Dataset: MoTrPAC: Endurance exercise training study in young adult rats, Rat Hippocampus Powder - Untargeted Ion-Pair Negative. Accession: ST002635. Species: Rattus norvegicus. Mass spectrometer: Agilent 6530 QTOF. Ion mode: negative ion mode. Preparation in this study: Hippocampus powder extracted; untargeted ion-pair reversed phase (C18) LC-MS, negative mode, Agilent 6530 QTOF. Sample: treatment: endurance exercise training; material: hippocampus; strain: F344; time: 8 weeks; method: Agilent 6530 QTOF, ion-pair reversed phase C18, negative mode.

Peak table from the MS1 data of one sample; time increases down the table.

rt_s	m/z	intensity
143	371.189	1.2e3
144	512.226	4.8e3
144	359.150	4.5e3
144	430.077	4.4e3
144	441.154	4.2e3
144	447.172	3.6e3
144	583.301	3.1e3
144	643.174	3.1e3
144	442.262	3.0e3
144	564.182	2.8e3
144	718.257	2.4e3
144	647.184	2.3e3
144	412.114	2.3e3
144	665.304	2.2e3
144	699.115	1.9e3
144	524.266	1.8e3
144	712.242	1.8e3
144	778.278	1.7e3
144	676.234	1.7e3
144	708.313	1.7e3
144	569.092	1.7e3
144	200.057	1.6e3
144	855.371	1.5e3
144	849.351	1.4e3
144	747.308	1.4e3
144	682.255	1.3e3
144	665.159	1.3e3
144	611.182	1.2e3
144	583.153	1.2e3
144	614.198	1.2e3
144	423.081	1.1e3
144	465.146	1.1e3
144	949.326	1.1e3
145	478.142	5.1e3
145	402.159	4.3e3
145	523.157	3.1e3
145	543.198	2.9e3
145	565.186	2.1e3
145	867.323	2.0e3
145	815.262	1.9e3
145	428.076	1.8e3
145	725.176	1.7e3
145	114.934	1.6e3
145	379.173	1.6e3
145	571.198	1.5e3
145	683.122	1.4e3
145	606.182	1.4e3
145	707.204	1.4e3
145	492.094	1.4e3
145	484.161	1.3e3
145	574.096	1.2e3
145	809.248	1.2e3
145	436.096	1.1e3
145	325.985	1.1e3
146	631.220	3.2e3
146	649.193	2.2e3
146	132.924	2.0e3
146	523.056	1.7e3
146	640.166	1.7e3
146	681.136	1.5e3
146	827.219	1.4e3
146	831.224	1.3e3
146	446.068	1.2e3
146	798.247	1.2e3
146	599.143	1.2e3
146	464.036	1.1e3
147	554.128	4.0e3
147	543.051	2.9e3
147	540.043	2.9e3
147	572.101	2.5e3
147	110.025	2.4e3
147	432.073	2.3e3
147	490.098	2.3e3
147	534.073	2.2e3
147	378.118	2.1e3
147	416.017	2.0e3
147	623.131	1.9e3
147	656.173	1.7e3
147	100.934	1.6e3
147	674.141	1.6e3
147	696.122	1.5e3
147	342.988	1.4e3
147	115.921	1.4e3
147	703.098	1.3e3
147	543.125	1.2e3
147	591.070	1.2e3
147	496.115	1.1e3
148	509.114	4.5e3
148	512.080	3.2e3
148	423.034	2.8e3
148	662.187	2.6e3
148	585.100	2.4e3
148	99.926	2.2e3
148	494.108	2.2e3
148	111.021	2.1e3
148	738.174	1.5e3
148	594.084	1.3e3
148	676.135	1.1e3
148	547.039	1.1e3
148	653.200	1.1e3
149	441.006	3.0e3
149	370.080	2.4e3
149	616.072	2.0e3
149	628.044	1.5e3
149	565.034	1.4e3
149	710.041	1.4e3
149	451.982	1.3e3
150	325.065	3.6e3
150	401.052	3.0e3
150	576.111	3.0e3
150	505.037	2.9e3
150	483.054	2.1e3
150	552.058	2.0e3
150	516.993	1.8e3
150	612.040	1.7e3
150	588.058	1.6e3
151	130.944	3.7e3
151	134.048	3.2e3
151	523.008	2.1e3
151	443.002	1.4e3
151	347.048	1.3e3
152	407.069	1.6e3
152	587.036	1.5e3
153	429.051	1.9e3
154	540.970	1.4e3
154	656.941	1.4e3
155	538.996	2.3e3
155	299.006	2.1e3
155	562.987	1.6e3
155	640.966	1.6e3
155	658.942	1.4e3
155	698.935	1.1e3
156	463.011	3.0e3
156	456.995	1.8e3
156	398.981	1.4e3
156	529.925	1.2e3
157	638.970	2.4e3
157	545.012	1.7e3
157	620.999	1.4e3
157	554.970	1.4e3
157	616.925	1.4e3
157	720.973	1.4e3
158	516.955	1.7e3
158	574.947	1.7e3
158	598.955	1.6e3
158	636.966	1.2e3
159	217.003	3.5e3
159	374.992	2.0e3
159	580.985	1.8e3
159	392.965	1.7e3
159	558.967	1.6e3
159	738.950	1.5e3
159	141.017	1.5e3
159	732.933	1.2e3
159	650.926	1.2e3
160	556.970	3.7e3
160	480.985	2.5e3
160	234.976	1.4e3
160	614.921	1.4e3
160	532.924	1.4e3
161	474.967	2.0e3
161	505.001	1.7e3
161	592.937	1.5e3
161	632.955	1.3e3
162	627.014	1.3e3
162	640.959	1.2e3
163	381.009	2.3e3
163	656.951	1.4e3
164	498.982	1.7e3
165	587.006	1.2e3
167	534.920	1.4e3
168	982.016	1.8e3
171	534.912	1.1e3
173	616.931	1.2e3
180	129.061	1.4e3
191	492.947	1.1e3
192	574.945	1.6e3
192	217.854	1.3e3
194	201.958	1.2e3
194	616.924	1.2e3
194	638.972	1.1e3
195	474.968	2.0e3
195	680.961	1.1e3
196	216.854	2.9e3
196	598.956	1.2e3
197	658.929	1.4e3
197	532.924	1.2e3
198	576.938	1.4e3
198	612.909	1.2e3
199	398.981	1.1e3
200	529.923	1.6e3
201	498.983	1.8e3
202	1051.945	1.5e3
202	299.006	1.2e3
205	118.926	1.4e3
205	511.950	1.2e3
206	422.997	1.5e3
206	494.937	1.2e3
206	574.945	1.1e3
207	558.961	1.1e3
208	102.976	2.1e3
209	435.966	1.2e3
210	141.017	1.6e3
210	429.948	1.2e3
213	1079.941	1.4e3
214	535.155	2.3e3
215	337.063	2.1e3
215	636.073	1.3e3
216	436.109	2.8e3
216	639.081	1.1e3
217	267.073	2.3e3
219	184.972	4.1e3
219	100.933	3.5e3
219	181.976	1.6e3
220	315.081	5.3e3
220	202.983	1.6e3
222	228.960	1.1e3
223	227.961	3.9e3
225	415.129	1.9e3
225	243.977	1.9e3
225	678.063	1.7e3
225	332.049	1.6e3
225	165.960	1.6e3
225	293.098	1.3e3
225	133.924	1.3e3
225	351.015	1.2e3
226	346.012	2.2e3
226	247.972	1.4e3
227	617.099	1.5e3
227	98.025	1.2e3
227	185.971	1.2e3
228	478.099	1.7e3
229	99.926	5.2e3
229	349.018	3.0e3
229	805.983	2.3e3
232	347.017	1.2e3
234	515.047	2.5e3
234	353.028	2.1e3
234	534.018	1.2e3
236	1051.947	1.4e3
236	903.019	1.2e3
236	1040.040	1.1e3
237	700.045	1.9e3
237	516.048	1.6e3
237	537.027	1.5e3
237	718.020	1.4e3
237	722.029	1.3e3
237	716.016	1.3e3
237	706.064	1.1e3
237	715.010	1.1e3
238	522.064	1.4e3
239	1038.935	1.4e3
239	538.031	1.3e3
239	707.064	1.2e3
241	1079.941	2.4e3
241	429.138	1.9e3
242	199.851	1.9e3
243	216.854	2.0e3
243	451.119	1.4e3
244	134.895	1.5e3
244	449.152	1.4e3
244	118.926	1.4e3
244	234.976	1.1e3
245	1037.931	3.6e3
246	102.976	1.9e3
246	565.176	1.5e3
246	605.913	1.3e3
247	217.004	1.9e3
247	529.924	1.2e3
248	130.945	2.2e3
248	374.993	1.2e3
249	437.104	1.3e3
253	698.214	2.3e3
253	741.125	1.2e3
254	1053.032	1.2e3
255	415.122	2.5e3
255	601.070	1.6e3
257	317.981	2.1e3
257	442.069	1.7e3
257	88.041	1.4e3
258	320.987	3.3e3
258	144.976	1.8e3
258	636.967	1.4e3
259	125.966	4.2e3
259	133.924	2.0e3
259	622.001	1.8e3
259	639.974	1.3e3
259	643.982	1.2e3
260	100.933	4.6e3
261	318.987	2.5e3
261	303.015	1.8e3
261	322.983	1.6e3
263	472.999	2.3e3
266	498.173	2.4e3
267	365.136	2.6e3
272	216.854	1.6e3
274	234.977	1.5e3
278	102.976	3.1e3
278	404.064	1.9e3
278	509.122	1.6e3
278	470.976	1.2e3
279	199.851	1.6e3
279	246.075	1.4e3
279	498.023	1.2e3
279	340.033	1.2e3
279	500.011	1.1e3
280	442.084	2.1e3
280	351.132	1.4e3
281	427.119	1.6e3
281	451.114	1.2e3
281	322.061	1.1e3
281	445.092	1.1e3
281	552.977	1.1e3
282	337.026	1.7e3
282	164.072	1.5e3
282	443.089	1.1e3
284	504.041	1.4e3
287	159.940	2.1e3
288	652.178	1.6e3
290	620.137	1.5e3
291	645.088	2.6e3
291	489.106	1.3e3
293	585.072	1.3e3
294	975.208	4.7e3
294	997.188	2.2e3
295	660.053	2.4e3
295	603.041	2.1e3
295	118.925	2.0e3
295	634.153	1.4e3
296	569.103	5.3e3
296	234.976	2.0e3
296	141.017	1.8e3
296	627.017	1.4e3
296	601.040	1.3e3
296	251.972	1.1e3
297	347.947	1.2e3
298	549.126	2.0e3
298	392.966	1.2e3
299	130.944	3.0e3
299	480.984	1.1e3
300	574.946	1.3e3
302	657.947	1.3e3
302	142.991	1.3e3
305	511.952	1.6e3
305	623.883	1.2e3
305	291.989	1.1e3
306	217.003	2.3e3
306	1079.941	1.8e3
306	982.022	1.6e3
306	1051.947	1.4e3
306	605.913	1.1e3
307	611.924	1.1e3
309	425.081	4.4e3
310	529.925	1.8e3
310	134.895	1.6e3
310	762.212	1.2e3
311	720.164	1.4e3
312	365.919	2.0e3
312	274.104	1.7e3
312	447.922	1.5e3
313	467.035	2.6e3
313	913.094	2.1e3
313	742.147	1.5e3
314	891.113	4.8e3
314	557.986	2.1e3
314	944.026	1.3e3
314	929.060	1.2e3
315	504.935	1.2e3
316	544.980	3.5e3
316	543.022	2.8e3
316	201.958	1.5e3
316	549.038	1.4e3
316	579.970	1.3e3
317	560.992	1.4e3
317	455.994	1.3e3
318	435.966	1.3e3
318	593.952	1.3e3
319	429.950	1.4e3
320	523.910	1.1e3
321	779.119	1.8e3
326	241.012	1.7e3
328	135.030	2.3e3
328	210.044	1.2e3
329	433.040	1.5e3
331	445.978	1.3e3
331	477.913	1.1e3
332	517.975	3.8e3
332	595.936	3.0e3
332	449.973	2.5e3
332	369.008	1.4e3
332	795.993	1.2e3
332	502.975	1.1e3
333	569.067	3.1e3
333	469.035	2.2e3
333	695.965	1.6e3
333	659.017	1.5e3
333	843.110	1.2e3
333	601.000	1.1e3
334	347.025	4.8e3
334	499.965	3.8e3
